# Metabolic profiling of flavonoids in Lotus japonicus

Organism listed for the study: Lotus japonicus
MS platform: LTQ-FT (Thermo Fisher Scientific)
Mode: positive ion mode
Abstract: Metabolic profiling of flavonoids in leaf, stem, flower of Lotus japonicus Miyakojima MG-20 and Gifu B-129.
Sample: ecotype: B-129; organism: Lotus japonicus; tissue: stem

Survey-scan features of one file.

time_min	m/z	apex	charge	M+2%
42.81	670.234	3.5e5	1	7
42.82	1123.642	5.3e5	-	-
42.82	235.179	2.1e5	-	-
42.82	609.266	1.7e5	-	-
42.85	494.260	1.5e5	1	-
42.87	1123.647	5.2e5	-	-
42.87	609.265	1.6e5	-	-
42.88	1237.621	3.7e5	1	27
42.95	886.361	1.2e5	1	14
42.96	1123.636	6.2e5	-	-
43.07	271.188	1.5e5	-	-
43.09	1123.641	6.3e5	-	-
43.22	967.344	1.7e5	-	-
43.23	235.179	2.0e5	-	-
43.24	609.267	1.7e5	-	-
43.34	1123.639	4.0e5	-	-
43.35	1092.064	7.2e5	-	-
43.37	1093.025	2.3e5	-	-
43.38	1123.638	5.4e5	-	-
43.40	1092.059	7.4e5	2	-
43.40	271.181	2.2e5	-	-
43.41	945.505	2.8e5	1	19
43.41	959.521	2.5e5	1	18
43.42	545.783	2.2e5	2	-
43.43	235.181	2.3e5	-	-
43.43	1101.652	1.5e5	-	-
43.44	1091.563	2.2e6	-	-
43.44	1093.570	4.6e5	1	7
43.44	1092.528	1.5e5	-	-
43.45	1113.545	1.1e5	-	-
43.46	1092.070	7.5e5	1	-
43.48	1123.634	4.9e5	-	-
43.52	1093.072	2.8e5	-	-
43.55	697.198	1.7e5	1	8
43.56	714.224	9.2e5	1	8
43.58	719.179	1.3e5	-	-
43.68	1123.637	5.5e5	-	-
43.68	609.263	2.0e5	-	-
43.70	271.189	1.5e5	-	-
43.73	1135.552	1.7e5	1	24
43.74	1123.646	5.5e5	-	-
44.09	1124.748	4.1e5	-	-
44.24	1207.573	1.8e5	1	24
44.28	1128.391	1.9e5	1	25
44.31	609.270	2.4e5	-	-
44.38	1123.640	6.5e5	-	-
44.38	378.035	1.7e5	-	-
44.41	570.239	2.6e5	1	-
44.42	249.206	3.0e5	-	-
44.54	1262.089	2.9e5	-	-
44.56	1123.630	5.7e5	-	-
44.58	1283.567	1.2e5	1	21
44.59	631.296	7.5e5	2	-
44.60	1262.095	6.9e5	2	-
44.60	235.179	1.2e5	-	-
44.61	1261.584	1.6e6	1	26
44.61	630.794	1.6e5	-	-
44.61	1115.527	1.2e5	1	23
44.65	953.474	2.3e5	1	19
44.68	1262.097	7.9e5	-	-
44.68	609.273	2.4e5	1	-
44.69	1123.641	6.2e5	-	-
44.71	235.183	2.0e5	-	-
44.74	1262.035	4.9e5	-	-
44.76	1125.647	1.4e5	-	-
44.84	980.375	1.4e5	1	15
44.87	1123.635	4.4e5	-	-
44.93	609.269	1.5e5	-	-
44.99	609.273	1.6e5	-	-
45.01	1123.648	8.1e5	-	-
45.01	235.181	3.2e5	-	-
45.15	945.505	2.3e5	1	16
45.38	235.181	2.5e5	-	-
45.46	609.263	1.5e5	-	-
45.53	1221.553	1.1e5	1	-
45.60	1123.641	5.9e5	-	-
45.60	609.263	1.7e5	-	-
45.61	1251.600	1.8e5	1	30
45.70	378.035	1.5e5	-	-
45.74	609.267	1.7e5	-	-
45.76	1041.490	1.1e5	-	-
45.78	496.239	3.8e5	1	-
45.79	461.191	1.2e5	-	-
45.84	1123.637	5.8e5	-	-
45.96	1123.645	8.7e5	-	-
46.09	271.185	1.8e5	-	-
46.13	1123.637	4.6e5	-	-
46.17	1261.584	3.4e5	1	26
46.17	631.296	1.7e5	2	-
46.20	235.181	2.0e5	-	-
46.26	1123.637	6.2e5	-	-
46.26	609.266	1.9e5	-	-
46.45	235.179	1.8e5	-	-
46.46	271.186	1.9e5	-	-
46.49	609.264	1.6e5	-	-
46.61	1105.578	2.1e5	-	-
46.64	1106.582	1.2e5	1	11
46.65	235.178	1.8e5	-	-
46.65	609.268	1.4e5	-	-
46.66	651.302	2.5e5	1	8
46.73	466.265	1.3e5	1	-
46.76	609.264	1.8e5	-	-
46.98	609.264	1.9e5	-	-
47.04	609.259	2.0e5	-	-
47.13	609.259	1.4e5	-	-
47.21	1123.643	7.3e5	-	-
47.26	609.270	2.6e5	-	-
47.31	249.207	2.6e5	-	-
47.31	563.091	1.2e5	-	-
47.32	235.182	1.6e5	-	-
47.40	207.158	1.1e5	-	-
47.42	642.239	1.6e5	-	-
47.48	1123.644	6.2e5	-	-
47.51	609.268	1.2e5	-	-
47.56	1123.637	6.9e5	-	-
47.59	271.189	1.7e5	-	-
47.85	1125.622	1.6e5	-	-
47.88	1118.722	2.3e5	-	-
48.04	1124.680	6.1e5	-	-
48.06	235.179	2.7e5	-	-
48.25	271.189	1.8e5	-	-
48.28	609.268	2.2e5	-	-
48.40	271.190	1.9e5	1	-
48.48	609.224	2.1e5	-	-
48.58	235.183	2.0e5	-	-
48.68	1191.578	2.3e5	1	25
48.73	609.268	2.1e5	-	-
48.78	609.273	2.1e5	-	-
48.81	235.179	2.2e5	-	-
48.94	1124.748	3.3e5	-	-
48.94	235.180	2.1e5	-	-
48.97	609.269	1.6e5	-	-
49.06	609.270	2.4e5	-	-
49.08	810.916	1.2e5	-	-
49.09	1125.614	1.6e5	-	-
49.25	1123.644	7.1e5	-	-
49.36	973.500	3.6e5	1	19
49.39	235.182	2.4e5	-	-
49.40	562.833	1.3e5	-	-
49.41	538.192	1.5e5	1	-
49.42	1123.634	6.6e5	-	-
49.45	235.182	2.5e5	-	-
49.48	1123.644	6.2e5	-	-
49.48	609.272	1.7e5	-	-
49.52	899.464	2.1e5	-	-
49.53	609.267	1.2e5	-	-
49.54	378.033	2.7e5	-	-
49.54	207.157	1.2e5	-	-
49.55	1045.521	3.7e6	1	19
49.55	522.762	3.9e5	2	-
49.55	1046.491	2.3e5	-	-
49.55	1067.503	2.2e5	1	32
49.55	522.754	1.7e5	2	-
49.56	1046.017	8.8e5	1	-
49.56	1067.462	1.4e5	-	-
49.58	1123.630	5.5e5	-	-
49.59	271.190	2.8e5	-	-
49.65	271.188	2.4e5	-	-
49.66	1101.695	2.6e5	1	28
49.72	1123.676	8.5e5	-	-
49.72	1125.683	2.4e5	-	-
49.80	711.213	1.4e5	1	-
49.81	1123.639	7.5e5	-	-
49.86	733.195	1.2e5	1	-
49.88	728.239	7.2e5	1	-
49.90	235.180	2.4e5	-	-
49.90	609.267	2.2e5	-	-
49.97	394.207	1.5e5	-	-
49.97	810.414	1.4e5	1	-
51.05	609.267	1.2e5	-	-
51.13	609.270	4.2e5	-	-
51.13	235.183	2.1e5	-	-
51.13	478.987	1.3e5	-	-
51.23	480.982	1.6e5	1	-
51.27	609.280	3.6e5	1	-
51.63	609.271	1.6e5	-	-
51.70	609.272	1.6e5	-	-
51.75	235.181	1.1e5	-	-
51.83	609.268	2.6e5	-	-
51.89	478.988	1.4e5	-	-
51.89	309.997	1.1e5	-	-
51.91	609.265	2.7e5	-	-
51.94	308.003	1.2e5	-	-
51.96	609.272	4.6e5	-	-
52.06	1101.694	3.2e5	-	-
52.16	480.984	1.6e5	-	-
52.16	478.987	1.3e5	-	-
52.37	1102.697	2.3e5	-	-
52.42	235.179	1.3e5	-	-
52.47	235.179	2.5e5	-	-
52.48	810.413	3.7e5	2	-
52.48	814.986	2.3e5	1	-
52.48	1118.718	2.2e5	1	23
52.49	816.983	2.8e5	1	61
52.49	1123.671	2.1e5	1	9
52.58	480.984	1.7e5	-	-
52.78	810.386	2.1e5	-	-
52.78	480.981	1.4e5	-	-
52.86	1101.421	2.0e5	-	-
52.88	308.000	1.3e5	-	-
52.88	309.998	1.1e5	-	-
53.27	609.270	3.3e5	-	-
53.38	810.391	2.5e5	-	-
53.47	610.267	1.4e5	-	-
53.47	480.982	1.4e5	1	-
53.52	609.271	2.3e5	-	-
53.71	480.982	1.2e5	1	-
53.72	609.271	2.5e5	-	-
53.82	480.987	1.6e5	-	-
53.87	609.270	1.2e5	-	-
53.96	480.984	1.5e5	1	-
54.04	308.002	1.3e5	-	-
54.05	609.267	1.4e5	-	-
54.09	480.983	1.5e5	-	-
54.16	482.981	1.1e5	-	-
54.24	814.972	1.3e5	-	-
54.24	478.989	1.2e5	1	-
54.27	235.180	1.4e5	-	-
54.48	1101.461	1.2e5	-	-
54.52	609.271	3.9e5	-	-
54.52	308.000	1.4e5	-	-
54.55	480.984	1.2e5	-	-
54.60	609.281	2.2e6	-	-
54.60	309.999	5.8e5	-	-
54.60	816.985	4.4e5	-	-
54.60	818.953	3.1e5	-	-
54.60	1123.673	1.5e5	1	-
54.65	810.393	1.4e5	-	-
54.65	609.271	1.2e5	-	-
54.68	1101.422	2.5e5	-	-
54.85	480.983	1.9e5	1	-
54.85	310.000	1.6e5	-	-
54.99	309.998	1.3e5	-	-
55.04	609.272	1.8e5	-	-
55.18	609.273	2.4e5	-	-
55.24	810.398	2.7e5	-	-
55.24	480.984	1.5e5	-	-
55.26	308.000	1.3e5	-	-
55.28	609.266	1.7e5	-	-
55.34	814.964	1.2e5	-	-
55.38	609.273	4.9e5	-	-
55.43	480.987	1.5e5	-	-
55.43	816.959	1.1e5	-	-
55.43	814.948	1.1e5	-	-
55.57	480.983	1.3e5	-	-
55.85	609.271	1.9e5	-	-
55.85	309.996	1.4e5	-	-
56.03	551.333	1.4e5	-	-
56.11	810.397	3.5e5	-	-
56.11	610.275	1.9e5	-	-
56.11	479.000	1.3e5	-	-
56.20	609.270	1.8e5	-	-
56.34	609.269	2.4e5	-	-
56.36	307.999	1.1e5	-	-
56.51	609.256	5.6e5	-	-
56.51	308.002	1.5e5	-	-
56.84	609.268	2.7e5	-	-
56.92	816.963	1.2e5	-	-
